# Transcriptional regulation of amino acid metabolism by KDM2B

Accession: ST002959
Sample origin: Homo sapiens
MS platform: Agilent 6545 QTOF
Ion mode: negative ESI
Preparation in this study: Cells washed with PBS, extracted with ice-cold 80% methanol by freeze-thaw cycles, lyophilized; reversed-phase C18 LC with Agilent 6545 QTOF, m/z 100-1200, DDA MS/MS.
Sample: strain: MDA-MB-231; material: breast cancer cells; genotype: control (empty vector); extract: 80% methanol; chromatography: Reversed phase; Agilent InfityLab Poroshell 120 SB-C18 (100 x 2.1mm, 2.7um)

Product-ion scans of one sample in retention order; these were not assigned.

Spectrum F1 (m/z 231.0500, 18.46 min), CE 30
strong (>30%): 231.0515
medium (5-30%): 86.0087
weak (<5%): 56.9745 87.0051 100.0242 101.0209 102.0036 115.9193 116.9274 117.9340 130.0167 144.0314 147.0049 150.8205 182.9855 190.9915 199.0223 200.0194 210.9993 213.0402 214.0347

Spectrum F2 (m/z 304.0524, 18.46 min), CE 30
strong (>30%): 144.0313 145.0284 173.0269 174.0242 286.0409 287.0391
medium (5-30%): 129.0198 130.0168 131.0123 154.9915 158.0466 159.0445 172.0296 175.0193 181.0061 198.9984 201.0132 216.9874 220.9830 242.0349 243.0308 244.9830 258.0454 260.0464 261.0399 262.0386 264.9883 282.9824

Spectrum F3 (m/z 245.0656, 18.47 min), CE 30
strong (>30%): 180.9877 204.9885 245.0667
medium (5-30%): 100.0248 101.0209 115.0190 172.0318 200.0248 217.0329 218.0310 224.9941
weak (<5%): 72.9579 86.0085 87.0052 105.9695 110.8612 142.9229 145.0268 203.9509

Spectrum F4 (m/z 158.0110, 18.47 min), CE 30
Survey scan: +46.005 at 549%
strong (>30%): 130.0166 131.0123
medium (5-30%): 114.9873 129.0196 158.0108
weak (<5%): 102.9876

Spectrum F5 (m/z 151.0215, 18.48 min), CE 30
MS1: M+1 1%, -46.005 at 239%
strong (>30%): 105.0159 130.0154 131.0127
medium (5-30%): 69.0372 92.9267 104.0196

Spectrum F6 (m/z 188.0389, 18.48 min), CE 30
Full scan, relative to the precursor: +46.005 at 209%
strong (>30%): 57.9968 58.9931 60.9035 86.9544 92.9938 100.9516 125.0959 144.9407 166.9917 169.0075
medium (5-30%): 53.9127 95.0632 132.0539 163.1934

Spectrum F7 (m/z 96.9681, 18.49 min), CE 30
strong (>30%): 78.9575
medium (5-30%): 71.2992

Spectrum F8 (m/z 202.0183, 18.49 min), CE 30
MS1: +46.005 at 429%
strong (>30%): 157.0152
medium (5-30%): 129.0198 156.0189

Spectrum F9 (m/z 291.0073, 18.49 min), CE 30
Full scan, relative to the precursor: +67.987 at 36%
strong (>30%): 131.0123 145.0285 186.9971
medium (5-30%): 130.0166 144.0316 159.0448 207.0048 218.0310 244.0293 245.0267 246.0631 247.0574
weak (<5%): 166.9917 204.9881 217.0359 259.0391 270.9797 273.0563

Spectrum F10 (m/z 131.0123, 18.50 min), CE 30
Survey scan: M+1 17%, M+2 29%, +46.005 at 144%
strong (>30%): 63.6386 70.6386 72.4084 82.7559 92.7943 131.0123
medium (5-30%): 104.0367

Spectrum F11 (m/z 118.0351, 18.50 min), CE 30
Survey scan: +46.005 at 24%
strong (>30%): 60.3737 71.6494 73.1730 75.4935 95.8078

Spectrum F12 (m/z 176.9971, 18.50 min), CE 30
strong (>30%): 92.9946 113.0007 131.0128 132.0119
medium (5-30%): 62.9874 75.0247 86.0085 87.0052 88.0075 102.0036 103.0196 130.0167 144.0314 145.0285 147.0066 147.9630 148.9651 156.9928
weak (<5%): 142.0405

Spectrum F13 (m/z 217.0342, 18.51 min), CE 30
strong (>30%): 172.0274 217.0329
medium (5-30%): 86.0085 87.0051 143.0347 144.0314 171.0302
weak (<5%): 199.0224 200.0202

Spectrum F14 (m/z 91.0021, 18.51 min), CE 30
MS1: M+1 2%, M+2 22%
strong (>30%): 61.2435 66.4044 71.6638 77.4507 80.2160

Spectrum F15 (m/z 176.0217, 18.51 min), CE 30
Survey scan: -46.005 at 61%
strong (>30%): 146.9593
medium (5-30%): 92.9947 113.0008 118.9648 130.0166 131.0128 147.9634 160.9755 176.0227

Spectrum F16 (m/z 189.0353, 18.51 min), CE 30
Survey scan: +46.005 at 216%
strong (>30%): 57.9969 58.9932 101.9507
medium (5-30%): 100.9516 104.0206 140.9946 145.0069 145.9406 149.0013 165.9081 169.0075

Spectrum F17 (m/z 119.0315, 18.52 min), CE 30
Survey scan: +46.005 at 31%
strong (>30%): 69.5787
medium (5-30%): 54.1852 69.3259 77.7600 84.3054 86.8883 101.8806

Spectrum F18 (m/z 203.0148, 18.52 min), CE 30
strong (>30%): 157.0152 158.0107
medium (5-30%): 129.0198 130.0166

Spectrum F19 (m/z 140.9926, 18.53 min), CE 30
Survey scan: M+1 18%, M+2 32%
strong (>30%): 71.6184 107.2801 127.2221 137.9176

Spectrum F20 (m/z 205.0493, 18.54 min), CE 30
strong (>30%): 159.0084
medium (5-30%): 130.0167 131.0123 158.0108

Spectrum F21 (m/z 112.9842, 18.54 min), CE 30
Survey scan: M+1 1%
strong (>30%): 68.9942
medium (5-30%): 70.9765
weak (<5%): 92.9947 112.9848

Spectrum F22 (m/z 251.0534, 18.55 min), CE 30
strong (>30%): 70.9975 147.0049 175.0193 210.9993 218.0311 219.0275 231.0049 232.0484 233.0430
medium (5-30%): 105.0158 167.0122 177.0239 179.1064 182.9855 189.0339 190.9915 204.0200 205.0187 237.0211 238.9222

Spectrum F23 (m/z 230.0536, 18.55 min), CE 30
strong (>30%): 230.0521
medium (5-30%): 86.0084 87.0052 99.9243 182.9879 185.8743 210.9993
weak (<5%): 72.9567 73.0834 92.9947 99.0042 101.0209 116.9945 143.0348 170.9857 190.9915 209.0018

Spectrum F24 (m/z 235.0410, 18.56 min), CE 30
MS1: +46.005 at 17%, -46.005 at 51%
strong (>30%): 89.0035 102.9998 189.0363 217.0334 218.0312
medium (5-30%): 102.0038 104.0196 105.0158 131.0126 145.0287 150.9999 159.0065 166.9917 170.9857 174.0225 188.0396 194.9862 214.9948 235.0448
weak (<5%): 130.0153 191.0141

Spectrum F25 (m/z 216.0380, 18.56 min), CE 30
strong (>30%): 171.0304 216.0385
medium (5-30%): 86.0084 143.0350 170.0333 199.0218
weak (<5%): 85.0125 87.0052 130.0153 131.0123 133.0091 152.9959

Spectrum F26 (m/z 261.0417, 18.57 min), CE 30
strong (>30%): 130.0166 131.0123
medium (5-30%): 129.0198 217.0356 218.0309 243.0306 244.0290 261.0435

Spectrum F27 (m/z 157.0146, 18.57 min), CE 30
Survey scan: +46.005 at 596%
strong (>30%): 129.0198 130.0166
medium (5-30%): 157.0165

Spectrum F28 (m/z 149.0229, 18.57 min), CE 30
strong (>30%): 58.6853 58.8473 60.5793 74.9010 88.2476 94.6671 133.5286

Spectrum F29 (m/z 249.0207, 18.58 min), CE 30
strong (>30%): 174.0222 175.0194 202.0173 203.0148
medium (5-30%): 102.9997 157.0096 184.0017 218.0314 219.0267 220.0295 221.0268 228.9895 231.0516 232.0475
weak (<5%): 112.9848 117.0162 131.0123 217.0329

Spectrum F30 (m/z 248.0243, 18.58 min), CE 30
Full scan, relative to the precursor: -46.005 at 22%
strong (>30%): 174.0238 175.0188 202.0192 203.0142
medium (5-30%): 89.0042 102.0035 103.0005 117.0162 156.0116 173.0265 184.0008 201.0213 218.0300 219.0283 220.0288 221.0255 228.9901
weak (<5%): 157.0096 217.0359 231.0516

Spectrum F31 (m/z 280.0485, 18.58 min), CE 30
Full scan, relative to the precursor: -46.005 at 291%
strong (>30%): 130.0164 131.0121 148.0262 149.0238 218.0304 219.0269
medium (5-30%): 89.0034 96.9584 102.9997 133.0163 145.0285 147.0066 193.2292 217.0329 233.0431 240.9882 261.0397

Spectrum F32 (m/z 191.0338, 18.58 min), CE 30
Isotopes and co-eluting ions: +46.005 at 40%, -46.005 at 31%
strong (>30%): 58.9932 102.9473
medium (5-30%): 87.9238 103.9190 105.0158 111.0075 129.0203 130.0154 131.0123 142.9910 146.9374 170.9859
weak (<5%): 57.9968 127.0168 145.0102

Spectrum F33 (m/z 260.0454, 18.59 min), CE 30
strong (>30%): 129.0198 130.0167
medium (5-30%): 128.0235 131.0123 216.0382 217.0357 218.0307 242.0345 243.0306 260.0464

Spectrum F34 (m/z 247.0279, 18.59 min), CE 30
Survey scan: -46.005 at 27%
strong (>30%): 173.0273 174.0225 201.0221 202.0176
medium (5-30%): 87.0049 101.0210 102.0036 102.9997 217.0327 218.0316 219.0296 220.0300 226.9918
weak (<5%): 89.0034 115.0190 130.9910 156.0123 172.0296 200.0221 206.9874

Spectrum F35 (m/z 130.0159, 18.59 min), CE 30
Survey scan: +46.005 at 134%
strong (>30%): 53.8654 57.6810 66.2553 72.9556 78.0954 87.8105 90.2882

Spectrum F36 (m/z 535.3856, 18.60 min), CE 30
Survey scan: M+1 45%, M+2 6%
strong (>30%): 53.0641 292.3190 489.3800
medium (5-30%): 176.9279 193.7960 271.9512 452.9498

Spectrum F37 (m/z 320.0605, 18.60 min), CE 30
strong (>30%): 130.0154 131.0121 174.0222 175.0195 188.0393 189.0363 288.0343 301.0515 302.0502
medium (5-30%): 144.0314 145.0285 173.0270 216.9904 231.0049 232.9857 240.9882 244.0293 245.0230 252.9862 254.9865 258.0415 276.0550 277.0496 278.9842 287.0396 289.0334 298.9918 303.0507

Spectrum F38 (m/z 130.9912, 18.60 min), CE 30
strong (>30%): 53.6187 55.7193 56.8967

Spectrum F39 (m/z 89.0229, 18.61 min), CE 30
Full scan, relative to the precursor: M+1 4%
strong (>30%): 89.0233
medium (5-30%): 62.8213 75.2118 84.3855

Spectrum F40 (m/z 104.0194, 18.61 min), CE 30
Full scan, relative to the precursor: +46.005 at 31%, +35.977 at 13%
strong (>30%): 57.0329 70.8536 72.1450 86.8645 97.7162
medium (5-30%): 71.2678 85.4761 89.4470

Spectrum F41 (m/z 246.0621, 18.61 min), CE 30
strong (>30%): 201.0215 246.0631
medium (5-30%): 101.0208 173.0272 180.9882 200.0258 204.9883 217.0336 218.0314 219.0296 224.9971
weak (<5%): 86.0085 87.0052 100.0239 102.0036 115.0202 130.9910 142.9245 155.0153 172.0296 176.9971 178.9927 201.9545 205.9911 206.9874 214.0347 216.0386 226.9918

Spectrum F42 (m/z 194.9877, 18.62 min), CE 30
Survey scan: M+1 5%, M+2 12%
strong (>30%): 130.9909
medium (5-30%): 92.9275 130.0167 136.9807 160.8405 174.9974 177.0150
weak (<5%): 78.9574 154.9933 176.0184

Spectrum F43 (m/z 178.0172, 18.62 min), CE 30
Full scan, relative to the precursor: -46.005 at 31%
strong (>30%): 92.9946 132.0118 133.0086
medium (5-30%): 75.0247 89.0042 102.0036 103.0007 113.0007 131.0137 147.0066 150.9524 158.0466 158.9875 178.0178
weak (<5%): 87.0052 115.9726 134.8734

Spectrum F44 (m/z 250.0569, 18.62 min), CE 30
strong (>30%): 175.0193 203.0146 232.0472
medium (5-30%): 89.0034 102.9997 105.0158 131.0123 157.0096 176.0273 204.0200 210.9993 218.0316 219.0271 221.0266 228.9901 231.0516 233.0430
weak (<5%): 104.0196 147.0049 174.0243 187.8708

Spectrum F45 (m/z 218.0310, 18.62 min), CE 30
strong (>30%): 172.0274 173.0226 218.0310
medium (5-30%): 87.0051 144.0314 145.0284
weak (<5%): 86.0085 143.0348 171.0310 175.0391 200.0194 201.0159

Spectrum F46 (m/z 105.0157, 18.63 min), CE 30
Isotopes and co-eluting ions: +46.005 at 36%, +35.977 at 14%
strong (>30%): 71.2153

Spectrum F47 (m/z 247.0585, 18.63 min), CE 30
strong (>30%): 173.0272 174.0223 201.0218 202.0174 247.0583
medium (5-30%): 87.0052 101.0209 102.0037 102.9997 156.0127 183.9993 217.0334 218.0314 219.0264 220.0291 226.9918
weak (<5%): 115.0190 130.0153 206.9846

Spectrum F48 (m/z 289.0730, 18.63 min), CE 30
strong (>30%): 130.0153 131.0125 144.0314 145.0284
medium (5-30%): 129.0199 143.0349 158.0469 204.9881 228.9912 243.0308 244.0293 245.0673 246.0631 248.9960 257.0457 258.0415
weak (<5%): 159.0445

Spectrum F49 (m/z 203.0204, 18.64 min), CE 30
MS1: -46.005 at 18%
strong (>30%): 157.0152 158.0108
medium (5-30%): 129.0197 130.0166

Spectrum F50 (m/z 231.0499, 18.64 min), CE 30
strong (>30%): 231.0515
medium (5-30%): 86.0086 87.0051
weak (<5%): 100.0248 101.0212 102.0036 115.9193 125.9777 144.0330 171.0048 187.8708 190.9915 199.0250 200.0194 210.9993 213.0402 214.0347 216.9783

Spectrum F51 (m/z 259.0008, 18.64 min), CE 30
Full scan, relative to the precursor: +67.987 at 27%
strong (>30%): 129.0198 130.0166 216.0385
medium (5-30%): 128.0234 131.0124 146.9373 154.9912 174.9974 215.0421 217.0330 241.0379 242.0350
weak (<5%): 195.0043 231.0516 232.0475
